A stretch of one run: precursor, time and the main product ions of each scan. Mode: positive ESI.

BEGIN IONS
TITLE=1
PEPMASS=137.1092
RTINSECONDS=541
133.975 37
137.110 100
END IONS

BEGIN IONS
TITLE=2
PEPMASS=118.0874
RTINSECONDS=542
115.967 26
118.085 100
END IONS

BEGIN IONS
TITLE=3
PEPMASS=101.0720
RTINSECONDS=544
100.512 17
101.070 100
END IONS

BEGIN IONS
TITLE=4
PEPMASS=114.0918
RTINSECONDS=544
114.068 23
114.094 100
END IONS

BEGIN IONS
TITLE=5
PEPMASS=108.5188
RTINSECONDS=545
82.064 100
END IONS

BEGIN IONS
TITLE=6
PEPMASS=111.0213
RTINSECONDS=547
106.084 100
END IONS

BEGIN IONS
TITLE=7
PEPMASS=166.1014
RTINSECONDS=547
124.085 19
148.080 5
166.098 100
END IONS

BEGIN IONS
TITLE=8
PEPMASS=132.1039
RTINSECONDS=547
86.094 29
88.005 35
98.007 37
98.967 28
111.020 100
125.015 11
125.157 16
END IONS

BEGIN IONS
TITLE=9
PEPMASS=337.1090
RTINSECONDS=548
202.043 100
243.112 100
279.159 79
END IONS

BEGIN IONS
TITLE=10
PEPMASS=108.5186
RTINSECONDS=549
99.510 100
END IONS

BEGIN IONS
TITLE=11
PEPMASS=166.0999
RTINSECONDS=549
84.044 15
120.964 12
124.088 25
125.087 27
136.105 14
149.929 11
166.099 100
END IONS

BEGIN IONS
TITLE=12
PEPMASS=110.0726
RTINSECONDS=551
108.912 15
109.078 100
110.059 42
110.072 52
END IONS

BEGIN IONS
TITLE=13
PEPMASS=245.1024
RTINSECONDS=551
148.086 14
223.016 16
226.178 12
226.952 14
245.103 100
END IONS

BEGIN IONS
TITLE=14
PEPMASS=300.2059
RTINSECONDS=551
80.948 23
133.086 27
134.086 38
178.117 25
217.103 21
233.898 23
258.200 23
283.179 100
284.187 24
300.208 37
END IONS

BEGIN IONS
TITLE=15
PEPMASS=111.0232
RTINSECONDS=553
97.007 31
106.014 100
END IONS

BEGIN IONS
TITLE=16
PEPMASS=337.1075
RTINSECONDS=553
82.946 100
168.066 65
198.182 69
295.219 65
319.200 86
335.162 66
END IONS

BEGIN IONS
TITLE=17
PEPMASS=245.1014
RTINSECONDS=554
121.100 91
126.057 100
168.859 76
179.986 75
202.898 84
216.107 40
228.207 74
230.115 22
END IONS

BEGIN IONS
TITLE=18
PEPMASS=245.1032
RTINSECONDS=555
136.113 22
174.105 21
176.065 18
204.988 19
245.107 100
END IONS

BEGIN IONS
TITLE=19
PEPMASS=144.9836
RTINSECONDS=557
103.959 38
121.967 85
122.091 5
123.891 5
144.981 100
END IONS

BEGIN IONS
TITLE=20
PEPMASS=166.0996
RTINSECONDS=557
82.036 98
124.086 100
126.070 83
133.089 54
148.085 61
END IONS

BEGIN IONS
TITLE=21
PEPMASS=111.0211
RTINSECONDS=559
83.058 62
100.012 100
END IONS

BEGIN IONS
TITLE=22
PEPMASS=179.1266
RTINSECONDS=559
114.954 34
116.974 44
124.078 36
133.973 23
160.972 46
161.970 100
END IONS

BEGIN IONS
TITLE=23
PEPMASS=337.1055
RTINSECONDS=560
80.948 11
253.190 20
294.763 15
320.855 10
332.949 3
335.224 20
337.105 100
END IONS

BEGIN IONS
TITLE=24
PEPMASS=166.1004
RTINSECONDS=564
109.080 15
121.062 12
124.087 86
125.077 16
166.097 100
END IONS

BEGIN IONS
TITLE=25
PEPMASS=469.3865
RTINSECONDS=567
336.177 31
339.165 53
352.801 57
399.007 64
400.997 34
410.970 100
422.795 39
451.369 30
467.435 70
END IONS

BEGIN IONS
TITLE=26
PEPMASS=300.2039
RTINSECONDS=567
80.956 20
172.075 22
177.106 35
186.888 22
230.873 15
242.137 6
261.886 20
282.842 20
283.176 100
284.178 20
END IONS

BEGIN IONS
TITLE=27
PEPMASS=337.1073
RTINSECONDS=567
195.984 13
236.171 14
249.107 14
260.864 13
335.236 25
337.108 100
END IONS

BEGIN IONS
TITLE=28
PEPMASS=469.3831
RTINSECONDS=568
148.936 17
229.110 35
287.174 26
291.182 16
305.977 16
328.180 15
423.781 27
450.377 17
453.314 20
469.381 100
END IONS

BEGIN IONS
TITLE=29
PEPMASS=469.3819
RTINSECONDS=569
176.066 6
184.957 8
208.033 8
214.873 6
287.178 16
306.818 6
388.224 7
451.298 7
467.363 6
469.382 100
END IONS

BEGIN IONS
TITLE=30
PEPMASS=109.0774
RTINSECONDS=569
108.517 92
109.084 100
109.519 28
END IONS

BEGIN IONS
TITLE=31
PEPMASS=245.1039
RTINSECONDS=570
107.964 74
124.088 100
204.129 97
END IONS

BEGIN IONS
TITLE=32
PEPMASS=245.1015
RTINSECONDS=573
167.081 88
177.050 87
200.864 69
204.122 85
205.109 100
END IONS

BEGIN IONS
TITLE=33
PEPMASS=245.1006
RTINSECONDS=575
107.962 14
124.095 15
164.080 2
185.885 16
198.003 13
200.118 15
203.002 19
227.194 16
245.100 100
END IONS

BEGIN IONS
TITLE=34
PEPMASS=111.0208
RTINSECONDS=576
99.957 100
109.095 74
END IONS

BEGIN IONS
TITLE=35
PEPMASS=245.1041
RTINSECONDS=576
107.967 72
124.090 44
159.093 100
161.967 74
221.000 80
228.969 47
END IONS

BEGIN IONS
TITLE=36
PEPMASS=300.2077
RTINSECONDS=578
90.981 15
184.896 25
185.889 11
216.933 33
245.146 19
256.872 13
261.884 13
283.176 100
284.170 35
300.206 21
END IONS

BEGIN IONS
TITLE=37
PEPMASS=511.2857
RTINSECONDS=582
142.939 100
158.962 11
160.949 10
235.925 10
254.250 27
282.253 13
376.791 11
509.451 10
509.503 15
511.287 29
END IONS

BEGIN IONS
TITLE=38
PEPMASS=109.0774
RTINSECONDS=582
108.081 19
109.077 100
END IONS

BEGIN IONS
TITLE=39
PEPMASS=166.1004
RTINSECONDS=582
82.943 19
125.086 12
147.087 14
166.099 100
END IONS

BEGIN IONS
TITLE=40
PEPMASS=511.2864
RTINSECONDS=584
80.944 8
142.939 100
160.953 9
184.888 7
257.107 8
280.908 11
282.284 8
416.892 8
469.376 14
511.281 17
END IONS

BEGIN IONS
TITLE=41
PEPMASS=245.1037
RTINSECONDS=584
107.972 47
134.076 15
204.151 25
245.100 100
END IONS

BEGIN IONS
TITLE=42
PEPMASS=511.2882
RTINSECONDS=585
90.975 9
142.939 100
160.953 24
227.214 11
254.249 18
255.233 9
283.177 11
342.774 12
509.508 19
511.284 30
END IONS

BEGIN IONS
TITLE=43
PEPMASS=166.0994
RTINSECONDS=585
120.076 18
124.089 6
125.087 30
148.090 30
166.102 100
END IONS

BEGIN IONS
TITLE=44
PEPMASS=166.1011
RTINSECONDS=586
124.087 52
166.102 100
END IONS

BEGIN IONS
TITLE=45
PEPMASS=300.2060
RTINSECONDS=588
132.987 10
133.090 23
177.106 33
191.142 11
231.102 20
231.955 4
252.926 13
279.903 9
283.174 100
298.351 13
END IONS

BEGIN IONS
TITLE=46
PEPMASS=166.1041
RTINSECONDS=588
91.059 55
149.093 100
END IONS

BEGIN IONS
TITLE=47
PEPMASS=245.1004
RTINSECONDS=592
107.966 27
186.114 12
202.104 17
245.097 100
END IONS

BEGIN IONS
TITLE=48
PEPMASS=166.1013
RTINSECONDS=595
124.087 100
125.079 32
126.128 38
148.088 9
END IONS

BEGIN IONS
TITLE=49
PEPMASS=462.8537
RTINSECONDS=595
82.948 16
91.983 21
158.963 100
159.114 15
226.948 45
242.845 14
251.116 18
294.939 27
336.957 16
418.975 15
END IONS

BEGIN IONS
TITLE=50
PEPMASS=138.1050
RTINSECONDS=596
80.948 16
80.986 4
95.058 16
138.102 100
END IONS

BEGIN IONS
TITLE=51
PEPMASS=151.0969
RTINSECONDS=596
108.077 16
110.058 21
124.114 21
133.974 4
134.076 14
151.095 100
END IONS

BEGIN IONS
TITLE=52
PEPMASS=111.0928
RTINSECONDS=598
78.999 9
88.003 9
88.018 8
90.007 8
97.029 14
98.963 7
100.016 8
101.014 6
109.018 8
111.094 100
END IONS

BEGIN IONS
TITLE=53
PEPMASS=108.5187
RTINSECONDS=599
79.017 71
87.004 30
88.006 23
88.025 77
89.962 40
96.006 40
97.027 33
98.015 100
100.020 47
107.014 70
END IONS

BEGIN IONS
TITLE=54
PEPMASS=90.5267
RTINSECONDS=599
79.018 65
87.004 9
88.023 100
END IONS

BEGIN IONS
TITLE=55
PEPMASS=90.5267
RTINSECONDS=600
79.017 30
88.024 100
88.054 5
88.883 5
89.003 6
END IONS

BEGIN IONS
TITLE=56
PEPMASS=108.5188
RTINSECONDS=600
77.999 58
86.009 46
87.006 72
88.025 29
90.950 28
96.011 30
97.030 43
97.936 28
98.013 100
99.016 32
END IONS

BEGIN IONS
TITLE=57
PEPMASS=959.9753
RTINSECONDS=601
246.134 7
467.814 4
768.979 10
788.084 9
816.420 7
820.624 7
835.590 9
952.787 5
957.990 5
959.965 100
END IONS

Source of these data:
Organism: Homo sapiens
Mass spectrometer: maXis
Sample: extract: ethanol-water 1:1; clinical group: healthy; method: C18 reverse phase, ESI positive, maXis; material: facial skin swab
Title: Shiseido skin samples
